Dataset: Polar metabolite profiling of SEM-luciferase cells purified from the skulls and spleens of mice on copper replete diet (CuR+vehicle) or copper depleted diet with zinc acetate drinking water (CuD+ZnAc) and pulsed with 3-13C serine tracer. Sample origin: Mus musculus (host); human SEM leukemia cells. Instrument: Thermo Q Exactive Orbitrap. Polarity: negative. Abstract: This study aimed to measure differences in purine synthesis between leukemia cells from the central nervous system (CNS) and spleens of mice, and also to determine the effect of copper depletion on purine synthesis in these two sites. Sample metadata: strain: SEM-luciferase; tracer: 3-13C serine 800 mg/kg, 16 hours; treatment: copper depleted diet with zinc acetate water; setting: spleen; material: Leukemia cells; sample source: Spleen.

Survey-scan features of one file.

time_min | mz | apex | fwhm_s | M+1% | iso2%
11.55 | 246.062 | 2.0e5 | 12 | - | -
11.55 | 201.136 | 1.9e5 | 19 | - | -
11.55 | 107.000 | 1.8e5 | 14 | - | -
11.55 | 185.082 | 1.4e5 | 14 | - | -
11.55 | 100.012 | 1.3e5 | 13 | - | -
11.55 | 233.155 | 1.3e5 | 5 | - | -
11.55 | 347.967 | 1.2e5 | 8 | - | -
11.57 | 123.009 | 3.6e6 | 6 | - | -
11.57 | 142.015 | 1.3e6 | 8 | - | -
11.57 | 380.545 | 9.5e5 | 13 | - | -
11.57 | 216.910 | 6.6e5 | 12 | - | -
11.57 | 153.988 | 2.6e5 | 8 | - | -
11.57 | 231.015 | 2.2e5 | 13 | - | -
11.57 | 383.999 | 2.2e5 | 12 | - | -
11.57 | 421.063 | 1.9e5 | 19 | - | -
11.57 | 108.022 | 1.6e5 | 22 | - | -
11.57 | 347.042 | 1.6e5 | 21 | - | -
11.57 | 365.073 | 1.6e5 | 8 | - | -
11.57 | 194.046 | 1.4e5 | 8 | - | -
11.57 | 440.086 | 1.4e5 | 10 | - | -
11.59 | 186.005 | 3.1e6 | 16 | 10 | -
11.59 | 98.956 | 6.3e5 | 14 | - | -
11.59 | 98.967 | 6.0e5 | 38 | - | -
11.59 | 194.928 | 5.5e5 | 10 | - | -
11.59 | 137.036 | 2.7e5 | 50 | - | -
11.59 | 425.095 | 2.2e5 | 13 | - | -
11.59 | 113.036 | 1.3e5 | 14 | - | -
11.61 | 118.942 | 1.5e6 | 14 | - | -
11.61 | 261.073 | 5.6e5 | 14 | - | -
11.61 | 492.933 | 5.0e5 | 10 | - | -
11.61 | 319.990 | 3.9e5 | 17 | - | -
11.61 | 158.010 | 2.8e5 | 12 | - | -
11.61 | 170.994 | 2.5e5 | 12 | - | -
11.61 | 423.079 | 2.2e5 | 26 | - | -
11.61 | 272.993 | 1.9e5 | 17 | - | -
11.61 | 277.145 | 1.9e5 | 13 | - | -
11.61 | 153.947 | 1.8e5 | 10 | - | -
11.61 | 229.036 | 1.8e5 | 17 | - | -
11.61 | 434.039 | 1.7e5 | 7 | - | -
11.61 | 335.053 | 1.6e5 | 12 | - | -
11.61 | 201.982 | 1.3e5 | 9 | - | -
11.61 | 136.940 | 1.3e5 | 15 | - | -
11.61 | 198.017 | 1.2e5 | 8 | - | -
11.63 | 135.971 | 1.7e5 | 15 | - | -
11.63 | 298.157 | 1.5e5 | 26 | - | -
11.63 | 400.034 | 1.5e5 | 14 | - | -
11.63 | 203.057 | 1.4e5 | 24 | - | -
11.65 | 247.058 | 5.1e5 | 10 | - | -
11.65 | 313.983 | 2.3e5 | 7 | - | -
11.67 | 365.037 | 1.1e6 | 17 | 19 | -
11.67 | 416.029 | 4.0e5 | 16 | - | -
11.67 | 243.063 | 3.0e5 | 39 | - | -
11.67 | 155.012 | 1.8e5 | 9 | - | -
11.69 | 110.991 | 2.8e6 | 14 | - | -
11.69 | 170.010 | 4.7e5 | 26 | - | -
11.69 | 275.019 | 3.5e5 | 9 | - | -
11.69 | 171.103 | 2.2e5 | 16 | - | -
11.69 | 435.079 | 2.0e5 | 10 | - | -
11.69 | 175.997 | 1.7e5 | 12 | - | -
11.69 | 144.997 | 1.7e5 | 36 | - | -
11.69 | 112.999 | 1.1e5 | 13 | - | -
11.71 | 197.997 | 1.4e6 | 24 | - | -
11.71 | 375.039 | 1.1e6 | 17 | 14 | -
11.71 | 374.042 | 3.1e5 | 17 | - | -
11.71 | 102.056 | 2.4e5 | 24 | - | -
11.71 | 102.028 | 1.9e5 | 29 | - | -
11.71 | 433.064 | 1.7e5 | 28 | - | -
11.71 | 241.217 | 1.6e5 | 8 | - | -
11.71 | 485.937 | 1.4e5 | 7 | - | -
11.71 | 353.005 | 1.0e5 | 6 | - | -
11.73 | 191.011 | 7.9e5 | 8 | - | -
11.73 | 141.020 | 5.2e5 | 24 | - | -
11.73 | 396.972 | 2.6e5 | 30 | - | -
11.73 | 190.948 | 2.1e5 | 8 | - | -
11.73 | 128.987 | 1.7e5 | 7 | - | -
11.73 | 129.092 | 1.5e5 | 15 | - | -
11.75 | 212.990 | 2.6e6 | 16 | 11 | -
11.75 | 362.994 | 1.8e5 | 8 | - | -
11.75 | 129.056 | 1.6e5 | 14 | - | -
11.75 | 167.005 | 1.3e5 | 13 | - | -
11.75 | 490.602 | 1.3e5 | 8 | - | -
11.77 | 231.000 | 1.6e6 | 14 | 17 | 17
11.77 | 269.950 | 4.3e5 | 13 | - | -
11.77 | 696.961 | 3.7e5 | 8 | - | -
11.77 | 407.029 | 3.6e5 | 12 | - | -
11.77 | 461.927 | 1.8e5 | 12 | - | -
11.77 | 373.972 | 1.7e5 | 10 | - | -
11.77 | 365.055 | 1.5e5 | 20 | - | -
11.78 | 87.009 | 1.8e6 | 23 | - | -
11.78 | 392.905 | 1.5e6 | 15 | 23 | -
11.78 | 390.038 | 1.0e6 | 27 | - | -
11.78 | 126.989 | 9.7e5 | 13 | 14 | -
11.78 | 526.914 | 8.9e5 | 14 | - | -
11.78 | 293.998 | 7.1e5 | 14 | - | -
11.78 | 213.002 | 5.7e5 | 9 | - | -
11.78 | 362.052 | 5.3e5 | 17 | - | -
11.78 | 303.459 | 4.1e5 | 16 | - | -
11.78 | 463.987 | 4.0e5 | 14 | - | -
11.78 | 252.982 | 3.8e5 | 12 | - | -
11.78 | 123.994 | 3.0e5 | 23 | - | -
11.78 | 319.032 | 2.8e5 | 19 | - | -
11.78 | 265.468 | 2.7e5 | 10 | - | -
11.78 | 299.956 | 2.5e5 | 7 | - | -
11.78 | 281.973 | 2.4e5 | 5 | - | -
11.78 | 233.031 | 2.3e5 | 24 | - | -
11.78 | 351.058 | 2.2e5 | 12 | - | -
11.78 | 115.077 | 2.1e5 | 31 | - | -
11.80 | 294.994 | 3.0e6 | 17 | - | -
11.80 | 252.960 | 1.8e6 | 10 | 16 | -
11.80 | 273.465 | 1.2e6 | 13 | 26 | -
11.80 | 111.020 | 1.2e6 | 14 | - | -
11.80 | 78.959 | 1.1e6 | 7 | - | -
11.80 | 493.947 | 1.0e6 | 10 | 34 | -
11.80 | 169.000 | 5.3e5 | 10 | - | -
11.80 | 547.937 | 5.1e5 | 9 | - | -
11.80 | 562.986 | 5.1e5 | 16 | - | -
11.80 | 505.433 | 4.0e5 | 7 | - | -
11.80 | 274.965 | 3.6e5 | 10 | - | -
11.80 | 424.965 | 2.8e5 | 9 | - | -
11.80 | 211.002 | 2.5e5 | 16 | - | -
11.80 | 97.030 | 1.4e5 | 7 | - | -
11.82 | 391.034 | 3.5e6 | 29 | 16 | -
11.82 | 88.988 | 2.6e6 | 13 | - | -
11.82 | 323.029 | 7.6e5 | 20 | - | -
11.82 | 564.954 | 4.5e5 | 12 | - | -
11.82 | 602.903 | 4.1e5 | 16 | - | -
11.82 | 130.999 | 2.6e5 | 17 | - | -
11.82 | 119.035 | 1.7e5 | 8 | - | -
11.82 | 594.927 | 1.5e5 | 7 | - | -
11.84 | 153.990 | 1.5e6 | 9 | - | -
11.84 | 290.968 | 5.7e5 | 15 | - | -
11.84 | 522.942 | 5.3e5 | 14 | - | -
11.84 | 198.064 | 5.0e5 | 9 | - | -
11.84 | 270.949 | 2.3e5 | 13 | - | -
11.84 | 473.475 | 1.9e5 | 6 | - | -
11.86 | 372.972 | 1.3e6 | 17 | - | -
11.86 | 181.015 | 5.7e5 | 19 | - | -
11.86 | 442.976 | 2.4e5 | 14 | - | -
11.86 | 394.902 | 2.3e5 | 8 | - | -
11.88 | 359.027 | 1.3e6 | 19 | - | -
11.88 | 207.015 | 1.0e6 | 10 | - | -
11.88 | 703.928 | 4.2e5 | 14 | - | -
11.88 | 371.976 | 3.1e5 | 19 | - | -
11.88 | 135.045 | 2.1e5 | 30 | - | -
11.88 | 153.983 | 2.0e5 | 9 | - | -
11.90 | 197.952 | 3.0e5 | 10 | - | -
11.90 | 360.972 | 2.9e5 | 8 | - | -
11.90 | 87.020 | 2.2e5 | 20 | - | -
11.92 | 363.036 | 1.7e6 | 13 | - | -
11.92 | 154.994 | 9.9e5 | 23 | - | -
11.92 | 166.975 | 4.2e5 | 22 | - | -
11.92 | 161.036 | 4.1e5 | 22 | - | -
11.92 | 123.995 | 4.1e5 | 16 | - | -
11.92 | 476.896 | 3.7e5 | 19 | - | -
11.92 | 490.893 | 1.9e5 | 6 | - | -
11.94 | 198.061 | 1.5e6 | 16 | - | -
11.94 | 107.996 | 8.7e5 | 20 | - | -
11.94 | 154.050 | 8.5e5 | 8 | - | -
11.94 | 474.898 | 7.2e5 | 24 | - | -
11.94 | 321.047 | 6.1e5 | 20 | - | -
11.94 | 168.991 | 5.6e5 | 20 | - | -
11.94 | 124.987 | 4.6e5 | 17 | - | -
11.96 | 135.987 | 2.9e6 | 20 | - | -
11.96 | 98.490 | 2.6e6 | 17 | - | -
11.96 | 154.003 | 2.2e6 | 15 | - | -
11.96 | 215.978 | 1.6e6 | 24 | - | -
11.96 | 604.072 | 1.4e6 | 12 | - | -
11.96 | 277.057 | 6.5e5 | 17 | - | -
11.96 | 124.998 | 4.7e5 | 20 | - | -
11.96 | 201.041 | 4.6e5 | 17 | - | -
11.96 | 143.108 | 3.1e5 | 92 | - | -
11.96 | 297.083 | 3.0e5 | 19 | - | -
11.98 | 421.064 | 1.1e6 | 15 | - | -
11.98 | 123.994 | 9.4e5 | 13 | - | -
11.98 | 197.969 | 8.6e5 | 21 | - | -
11.98 | 106.992 | 7.7e5 | 20 | - | -
11.98 | 139.990 | 4.3e5 | 14 | - | -
11.98 | 96.004 | 4.1e5 | 21 | - | -
11.98 | 123.986 | 3.6e5 | 17 | - | -
12.00 | 219.969 | 2.4e6 | 17 | - | -
12.00 | 125.007 | 1.9e6 | 19 | - | -
12.00 | 197.914 | 1.5e6 | 14 | - | -
12.00 | 198.064 | 1.4e6 | 7 | - | -
12.00 | 226.019 | 1.0e6 | 214 | - | -
12.00 | 418.964 | 4.9e5 | 12 | - | -
12.02 | 139.994 | 3.3e6 | 17 | - | -
12.02 | 458.904 | 3.1e6 | 43 | 18 | 49
12.02 | 107.992 | 2.6e6 | 19 | - | -
12.02 | 164.018 | 6.1e5 | 16 | - | -
12.02 | 98.991 | 5.0e5 | 16 | - | -
12.02 | 174.017 | 4.7e5 | 16 | - | -
12.02 | 91.717 | 3.6e5 | 22 | - | -
12.02 | 201.982 | 3.5e5 | 10 | - | -
12.02 | 92.998 | 3.4e5 | 21 | - | -
12.02 | 105.022 | 3.1e5 | 14 | - | -
12.04 | 154.004 | 2.7e6 | 14 | - | -
12.04 | 108.004 | 2.7e6 | 20 | - | -
12.04 | 124.994 | 2.3e6 | 19 | - | -
12.04 | 88.988 | 1.9e6 | 64 | - | -
12.04 | 247.010 | 1.2e6 | 12 | - | -
12.04 | 82.996 | 9.9e5 | 7 | - | -
12.04 | 453.090 | 8.9e5 | 28 | - | -
12.04 | 155.977 | 6.7e5 | 16 | - | -
12.04 | 212.003 | 5.8e5 | 22 | - | -
12.04 | 184.986 | 5.6e5 | 16 | - | -
12.04 | 84.975 | 4.1e5 | 8 | - | -
12.04 | 91.716 | 3.3e5 | 29 | - | -
12.04 | 154.981 | 3.1e5 | 31 | - | -
12.06 | 264.952 | 2.9e6 | 40 | - | -
12.06 | 126.986 | 1.0e6 | 22 | - | -
12.06 | 167.989 | 6.1e5 | 21 | - | -
12.06 | 124.002 | 6.0e5 | 20 | - | -
12.06 | 170.996 | 4.1e5 | 15 | - | -
12.06 | 205.036 | 4.0e5 | 13 | - | -
12.08 | 350.976 | 4.5e5 | 9 | - | -
12.08 | 335.063 | 4.3e5 | 7 | - | -
12.08 | 124.023 | 3.4e5 | 23 | - | -
12.08 | 410.048 | 3.3e5 | 13 | - | -
12.08 | 138.990 | 3.2e5 | 8 | - | -
12.08 | 173.046 | 3.1e5 | 160 | - | -
12.08 | 317.937 | 2.6e5 | 10 | - | -
12.11 | 197.967 | 4.1e5 | 15 | - | -
12.11 | 109.995 | 4.0e5 | 27 | - | -
12.13 | 101.025 | 3.1e6 | 70 | - | -
12.13 | 357.028 | 5.0e5 | 10 | - | -
12.13 | 236.998 | 4.9e5 | 34 | - | -
12.13 | 396.972 | 3.2e5 | 12 | - | -
12.13 | 109.003 | 1.6e5 | 7 | - | -
12.15 | 503.947 | 3.6e6 | 13 | 21 | 15
12.15 | 337.042 | 9.2e5 | 13 | - | -
12.15 | 252.468 | 7.2e5 | 14 | - | -
12.15 | 397.965 | 3.7e5 | 16 | - | -
12.15 | 177.041 | 3.1e5 | 39 | - | -
12.15 | 149.046 | 3.0e5 | 6 | - | -
12.17 | 402.012 | 1.1e6 | 15 | - | -
12.17 | 73.030 | 3.7e5 | 20 | - | -
12.17 | 380.053 | 3.3e5 | 9 | - | -
12.17 | 269.459 | 3.1e5 | 13 | - | -
12.17 | 217.036 | 3.0e5 | 28 | - | -
12.17 | 164.036 | 2.7e5 | 9 | - | -
12.19 | 80.965 | 1.6e6 | 114 | - | -
12.19 | 272.973 | 9.8e5 | 14 | - | -
12.19 | 112.988 | 9.0e5 | 51 | - | -
12.19 | 381.049 | 8.5e5 | 15 | - | -
12.19 | 259.046 | 8.5e5 | 17 | - | -
12.19 | 521.958 | 4.8e5 | 12 | - | -
12.19 | 525.929 | 3.6e5 | 13 | - | -
12.19 | 233.031 | 3.1e5 | 13 | - | -
12.19 | 307.990 | 2.7e5 | 104 | - | -
12.19 | 180.031 | 2.6e5 | 7 | - | -
12.19 | 291.036 | 2.3e5 | 12 | - | -
12.19 | 247.046 | 2.2e5 | 14 | - | -
12.19 | 346.057 | 1.6e5 | 12 | - | -
12.21 | 197.997 | 2.1e6 | 7 | - | -
12.21 | 229.977 | 1.3e6 | 70 | - | -
12.21 | 154.004 | 1.3e6 | 6 | - | -
12.21 | 125.007 | 1.0e6 | 7 | - | -
12.21 | 349.042 | 8.6e5 | 16 | - | -
12.21 | 83.014 | 7.8e5 | 21 | - | -
12.21 | 78.959 | 6.6e5 | 22 | - | -
12.21 | 264.975 | 6.5e5 | 14 | - | -
12.21 | 267.073 | 5.8e5 | 17 | - | -
12.21 | 383.048 | 4.5e5 | 29 | - | -
12.21 | 546.954 | 3.0e5 | 7 | - | -
12.21 | 369.001 | 2.6e5 | 16 | - | -
12.21 | 476.896 | 2.6e5 | 12 | - | -
12.21 | 259.978 | 2.2e5 | 14 | - | -
12.21 | 372.972 | 2.1e5 | 12 | - | -
12.21 | 274.473 | 2.1e5 | 9 | - | -
12.21 | 318.047 | 2.1e5 | 8 | - | -
12.23 | 85.030 | 2.4e6 | 19 | - | -
12.23 | 230.530 | 2.1e6 | 13 | 24 | -
12.23 | 462.068 | 2.0e6 | 14 | 24 | -
12.23 | 304.079 | 1.5e6 | 12 | - | -
12.23 | 319.032 | 1.1e6 | 19 | 16 | -
12.23 | 286.069 | 3.4e5 | 9 | - | -
12.23 | 110.036 | 2.2e5 | 25 | - | -
12.23 | 638.033 | 1.9e5 | 9 | - | -
12.23 | 224.057 | 1.7e5 | 13 | - | -
12.23 | 138.990 | 1.5e5 | 7 | - | -
12.23 | 318.512 | 1.1e5 | 6 | - | -
12.25 | 339.058 | 1.7e6 | 16 | 17 | -
12.25 | 286.920 | 1.3e6 | 26 | - | -
12.25 | 461.059 | 6.8e5 | 15 | - | -
12.25 | 288.918 | 6.6e5 | 107 | - | -
12.25 | 260.475 | 5.2e5 | 17 | - | -
12.25 | 449.058 | 3.6e5 | 20 | - | -
12.25 | 219.051 | 2.9e5 | 22 | - | -
12.25 | 372.022 | 2.7e5 | 13 | - | -
12.25 | 251.041 | 2.3e5 | 19 | - | -
12.25 | 431.048 | 2.3e5 | 21 | - | -
12.25 | 433.064 | 1.6e5 | 8 | - | -
12.25 | 184.062 | 1.6e5 | 25 | - | -
12.25 | 138.971 | 1.1e5 | 7 | - | -
12.27 | 315.037 | 2.3e5 | 20 | - | -
12.27 | 175.017 | 1.5e5 | 8 | - | -
12.27 | 108.022 | 1.5e5 | 6 | - | -
12.27 | 143.072 | 1.4e5 | 21 | - | -
12.27 | 235.985 | 1.3e5 | 15 | - | -
12.27 | 150.020 | 1.0e5 | 11 | - | -
12.29 | 195.030 | 1.7e5 | 21 | - | -
12.29 | 229.036 | 1.6e5 | 67 | - | -
12.31 | 216.910 | 1.8e5 | 18 | - | -
12.31 | 202.073 | 1.6e5 | 59 | - | -
12.31 | 100.012 | 1.2e5 | 8 | - | -
12.31 | 167.035 | 1.1e5 | 7 | - | -
12.31 | 290.968 | 1.1e5 | 16 | - | -
12.33 | 257.031 | 4.3e5 | 19 | - | -
12.33 | 130.999 | 2.9e5 | 23 | - | -
12.33 | 351.058 | 1.9e5 | 22 | - | -
12.33 | 191.011 | 1.7e5 | 7 | - | -
12.33 | 135.971 | 1.3e5 | 8 | - | -
12.33 | 207.051 | 1.2e5 | 18 | - | -
12.33 | 225.041 | 1.1e5 | 34 | - | -
12.33 | 87.045 | 1.1e5 | 12 | - | -
12.35 | 118.999 | 1.8e5 | 76 | - | -
12.35 | 260.993 | 1.5e5 | 16 | - | -
12.35 | 165.067 | 1.1e5 | 14 | - | -
12.35 | 367.008 | 8.4e4 | 7 | - | -
12.37 | 141.020 | 3.7e5 | 57 | - | -
12.37 | 595.976 | 1.5e5 | 12 | - | -
12.37 | 286.935 | 1.4e5 | 52 | - | -
12.37 | 269.132 | 1.3e5 | 11 | - | -
12.37 | 381.986 | 1.3e5 | 12 | - | -
12.37 | 102.028 | 1.3e5 | 96 | - | -
12.37 | 151.040 | 1.2e5 | 25 | - | -
12.37 | 247.036 | 1.1e5 | 21 | - | -
12.39 | 208.986 | 1.1e5 | 11 | - | -
12.39 | 290.033 | 9.8e4 | 15 | - | -
12.39 | 407.029 | 9.4e4 | 13 | - | -
12.41 | 200.009 | 2.9e5 | 57 | - | -
12.41 | 516.966 | 2.4e5 | 21 | - | -
12.41 | 249.026 | 1.3e5 | 29 | - | -
12.41 | 139.052 | 1.2e5 | 16 | - | -
12.41 | 528.960 | 9.0e4 | 11 | - | -
12.42 | 393.051 | 2.0e5 | 30 | - | -
12.42 | 143.035 | 1.5e5 | 39 | - | -
12.42 | 131.072 | 1.0e5 | 12 | - | -
12.42 | 170.018 | 9.4e4 | 15 | - | -
12.44 | 422.089 | 5.1e5 | 9 | - | -
12.44 | 565.099 | 2.3e5 | 33 | - | -
12.44 | 230.980 | 1.5e5 | 39 | - | -
12.44 | 198.012 | 1.2e5 | 13 | - | -
12.44 | 193.062 | 1.1e5 | 22 | - | -
12.44 | 222.041 | 9.7e4 | 21 | - | -
12.46 | 91.030 | 2.2e5 | 15 | - | -
12.46 | 198.014 | 1.7e5 | 27 | - | -
12.46 | 235.046 | 9.2e4 | 5 | - | -
12.48 | 111.009 | 3.0e6 | 6 | - | -
12.48 | 146.046 | 1.3e6 | 5 | - | -
12.48 | 392.048 | 1.1e6 | 27 | - | -
12.48 | 293.016 | 4.6e5 | 19 | - | -
12.48 | 175.033 | 3.5e5 | 18 | - | -
12.48 | 118.987 | 2.6e5 | 22 | - | -
12.48 | 382.024 | 2.5e5 | 11 | - | -
12.48 | 265.021 | 2.5e5 | 5 | - | -
12.48 | 175.017 | 2.5e5 | 19 | - | -
12.48 | 175.031 | 1.8e5 | 12 | - | -
12.48 | 134.994 | 1.7e5 | 18 | - | -
12.48 | 276.988 | 1.6e5 | 63 | - | -
12.48 | 116.072 | 1.6e5 | 43 | - | -
12.48 | 152.012 | 1.4e5 | 46 | - | -
12.48 | 394.993 | 1.4e5 | 16 | - | -
12.48 | 196.062 | 1.2e5 | 32 | - | -
12.48 | 116.007 | 1.2e5 | 21 | - | -
12.48 | 179.036 | 1.2e5 | 9 | - | -
12.48 | 124.008 | 1.1e5 | 7 | - | -
12.48 | 130.015 | 1.1e5 | 32 | - | -
12.48 | 380.987 | 1.0e5 | 6 | - | -
12.48 | 365.995 | 1.0e5 | 48 | - | -
12.48 | 139.976 | 8.8e4 | 12 | - | -
12.50 | 158.994 | 1.7e5 | 16 | - | -
12.50 | 115.999 | 1.4e5 | 20 | - | -
12.50 | 232.925 | 1.4e5 | 16 | - | -
12.50 | 141.997 | 1.1e5 | 15 | - | -
12.50 | 316.999 | 1.1e5 | 8 | - | -
12.50 | 427.941 | 1.0e5 | 19 | - | -
12.50 | 293.140 | 1.0e5 | 14 | - | -
12.50 | 136.004 | 9.8e4 | 8 | - | -
12.50 | 297.084 | 8.9e4 | 14 | - | -
12.52 | 116.979 | 1.4e5 | 13 | - | -
12.52 | 185.082 | 1.2e5 | 28 | - | -
12.52 | 256.956 | 1.0e5 | 8 | - | -
12.54 | 341.074 | 3.9e5 | 16 | - | -
12.54 | 125.900 | 2.3e5 | 18 | - | -
12.54 | 415.028 | 1.9e5 | 25 | - | -
12.54 | 219.987 | 1.6e5 | 26 | - | -
12.54 | 207.013 | 1.4e5 | 14 | - | -
12.54 | 82.961 | 1.0e5 | 13 | - | -
12.56 | 155.000 | 1.4e6 | 13 | - | -
12.56 | 261.026 | 4.0e5 | 26 | - | -
12.56 | 213.041 | 9.5e4 | 16 | - | -
12.56 | 100.012 | 9.4e4 | 15 | - | -
12.58 | 427.055 | 6.7e5 | 23 | 17 | -
12.58 | 315.996 | 6.3e5 | 20 | - | -
12.58 | 142.027 | 2.4e5 | 27 | - | -
12.58 | 190.036 | 2.2e5 | 90 | - | -
12.58 | 138.965 | 1.6e5 | 15 | - | -
12.58 | 163.077 | 1.1e5 | 87 | - | -
12.58 | 341.197 | 1.1e5 | 33 | - | -
